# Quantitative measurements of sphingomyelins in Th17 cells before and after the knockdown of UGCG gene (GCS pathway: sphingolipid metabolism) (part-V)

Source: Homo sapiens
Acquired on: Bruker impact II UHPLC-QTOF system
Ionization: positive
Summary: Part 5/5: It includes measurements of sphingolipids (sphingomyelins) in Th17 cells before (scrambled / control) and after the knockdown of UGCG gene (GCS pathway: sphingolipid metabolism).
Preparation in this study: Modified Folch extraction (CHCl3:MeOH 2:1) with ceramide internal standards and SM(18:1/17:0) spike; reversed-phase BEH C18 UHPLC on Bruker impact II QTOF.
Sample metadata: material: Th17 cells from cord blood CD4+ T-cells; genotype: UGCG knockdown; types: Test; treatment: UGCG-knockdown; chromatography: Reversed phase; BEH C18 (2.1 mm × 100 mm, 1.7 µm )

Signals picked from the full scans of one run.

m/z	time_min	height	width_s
476.305	5.75	7.5e2	83
548.462	5.76	4.3e3	4
564.436	5.76	3.6e3	4
666.600	5.76	3.4e3	4
804.607	5.76	3.3e3	7
310.234	5.76	2.7e3	11
590.451	5.76	2.4e3	4
748.526	5.76	2.0e3	8
653.548	5.76	1.9e3	5
526.480	5.76	4.2e3	4
574.478	5.76	3.3e3	4
834.597	5.76	2.9e3	10
742.570	5.76	1.2e3	10
703.510	5.76	1.1e3	10
290.055	5.76	1.0e3	57
692.615	5.76	9.8e2	6
647.480	5.76	9.4e2	7
352.244	5.76	9.0e2	10
894.637	5.76	8.3e2	7
643.387	5.76	7.6e2	9
552.496	5.77	3.1e3	4
404.387	5.77	2.7e3	5
830.563	5.77	2.3e3	6
750.561	5.77	2.2e3	4
871.620	5.77	1.4e3	9
702.505	5.77	9.7e2	9
796.580	5.77	8.5e2	7
386.376	5.78	2.6e3	4
760.509	5.78	2.0e3	11
933.496	5.78	1.8e3	11
672.493	5.78	1.4e3	9
706.964	5.78	9.6e2	4
728.846	5.78	8.8e2	6
589.517	5.78	8.8e2	4
852.422	5.79	4.8e3	5
826.508	5.79	3.6e3	5
876.382	5.79	2.5e3	4
691.570	5.79	2.4e3	4
896.436	5.79	2.3e3	5
842.388	5.79	2.3e3	5
826.415	5.79	2.0e3	4
706.326	5.79	2.0e3	4
706.179	5.79	1.5e3	5
732.843	5.79	1.4e3	3
706.143	5.79	1.3e3	5
869.408	5.79	1.0e3	9
707.071	5.79	1.0e3	4
706.100	5.79	9.7e2	4
738.537	5.79	8.3e2	8
910.544	5.79	7.9e2	3
737.491	5.79	7.4e2	3
884.602	5.80	5.4e3	4
729.019	5.80	4.3e3	3
732.756	5.80	3.8e3	4
734.495	5.80	3.8e3	10
520.506	5.80	2.7e3	4
538.517	5.80	1.9e3	4
855.482	5.80	1.8e3	9
836.535	5.80	1.7e3	9
868.353	5.80	1.6e3	5
904.447	5.80	1.6e3	11
733.374	5.80	1.5e3	8
707.173	5.80	1.3e3	4
853.485	5.80	1.3e3	10
827.471	5.80	1.3e3	5
866.354	5.80	1.3e3	4
786.478	5.80	1.2e3	4
733.300	5.80	1.1e3	4
732.979	5.80	1.1e3	4
707.665	5.80	1.0e3	4
900.576	5.80	1.0e3	4
883.524	5.80	1.0e3	4
905.401	5.80	9.9e2	4
815.458	5.80	9.0e2	3
758.410	5.80	8.1e2	3
894.418	5.80	7.7e2	2
755.035	5.81	5.3e3	4
878.434	5.81	3.8e3	11
894.368	5.81	2.3e3	10
732.283	5.81	2.1e3	9
870.403	5.81	1.9e3	10
732.890	5.81	1.9e3	4
829.465	5.81	1.7e3	6
732.265	5.81	1.5e3	7
854.476	5.81	1.5e3	9
790.599	5.81	1.5e3	9
732.207	5.81	1.4e3	5
706.257	5.81	1.4e3	4
732.811	5.81	1.3e3	6
532.467	5.81	1.3e3	3
764.588	5.81	1.1e3	4
1000.459	5.81	1.0e3	3
825.525	5.81	9.4e2	3
733.235	5.81	9.3e2	8
841.473	5.81	9.0e2	8
809.482	5.81	8.8e2	2
708.435	5.81	8.4e2	4
731.905	5.81	8.0e2	2
492.475	5.81	2.2e3	4
922.452	5.81	2.1e3	11
920.384	5.81	1.6e3	10
733.420	5.81	1.5e3	7
664.457	5.81	1.4e3	26
409.379	5.81	1.4e3	3
849.608	5.81	1.3e3	11
580.491	5.81	1.2e3	4
948.460	5.81	1.2e3	6
903.401	5.81	1.0e3	9
732.083	5.81	9.7e2	5
909.481	5.81	9.7e2	9
616.460	5.81	8.3e2	3
727.036	5.83	1.2e3	3
792.585	5.84	3.3e3	5
657.402	5.84	2.1e3	4
828.460	5.84	1.7e3	10
839.427	5.84	1.5e3	5
554.455	5.84	1.2e3	4
823.455	5.85	2.2e3	5
703.908	5.85	1.1e3	3
704.377	5.85	1.0e3	3
934.498	5.85	9.4e2	10
685.561	5.85	8.7e2	3
593.501	5.85	8.1e2	17
788.517	5.86	4.8e3	6
877.501	5.86	4.7e3	5
678.541	5.86	2.7e3	4
849.454	5.86	2.1e3	4
811.498	5.86	1.4e3	5
901.464	5.86	1.4e3	5
753.052	5.86	1.4e3	4
873.419	5.86	1.3e3	4
875.419	5.86	1.2e3	5
832.473	5.86	1.2e3	5
746.025	5.86	1.2e3	3
502.496	5.86	1.1e3	4
225.206	5.86	1.1e3	26
704.352	5.86	1.0e3	3
863.390	5.86	9.0e2	3
319.283	5.86	8.4e2	25
565.470	5.86	7.7e2	4
916.521	5.86	5.7e3	10
762.502	5.86	5.2e3	4
809.514	5.86	3.5e3	5
929.513	5.86	1.5e3	3
802.442	5.86	1.4e3	3
704.008	5.86	1.0e3	5
735.033	5.86	8.6e2	5
638.267	5.87	5.2e3	4
729.586	5.87	4.9e3	6
740.044	5.87	3.8e3	5
932.493	5.87	3.6e3	11
774.538	5.87	3.0e3	5
888.474	5.87	2.7e3	9
874.550	5.87	2.2e3	10
732.795	5.87	1.3e3	4
865.389	5.87	1.3e3	4
781.052	5.87	1.1e3	3
778.475	5.87	1.1e3	3
732.172	5.87	1.1e3	4
928.413	5.87	9.6e2	8
948.469	5.87	8.3e2	6
887.559	5.88	5.6e3	4
909.542	5.88	4.4e3	5
590.596	5.88	2.9e3	5
768.043	5.88	2.3e3	8
904.397	5.88	1.9e3	10
892.370	5.88	1.9e3	10
958.499	5.88	1.6e3	14
804.489	5.88	1.2e3	7
827.595	5.88	1.2e3	10
931.523	5.88	1.1e3	4
799.482	5.88	1.1e3	7
733.762	5.88	1.0e3	3
949.474	5.88	8.9e2	9
685.158	5.88	8.4e2	5
226.987	5.88	7.8e2	9
880.437	5.89	2.6e3	4
868.404	5.89	2.5e3	10
902.398	5.89	2.0e3	10
580.575	5.89	2.0e3	5
630.541	5.89	1.1e3	3
918.385	5.89	1.1e3	9
761.513	5.89	9.2e2	10
871.407	5.89	8.6e2	3
734.024	5.89	8.4e2	4
894.417	5.89	7.9e2	5
733.152	5.89	7.8e2	3
879.437	5.90	2.0e3	10
865.463	5.90	1.9e3	6
930.445	5.90	1.5e3	10
895.371	5.90	1.2e3	9
760.215	5.90	9.0e2	26
946.407	5.90	8.4e2	8
732.641	5.90	7.6e2	3
684.492	5.91	1.1e3	7
829.678	5.91	8.3e2	4
375.345	5.91	7.9e2	10
828.600	5.91	7.8e2	5
599.515	5.92	3.7e3	5
621.497	5.92	3.1e3	4
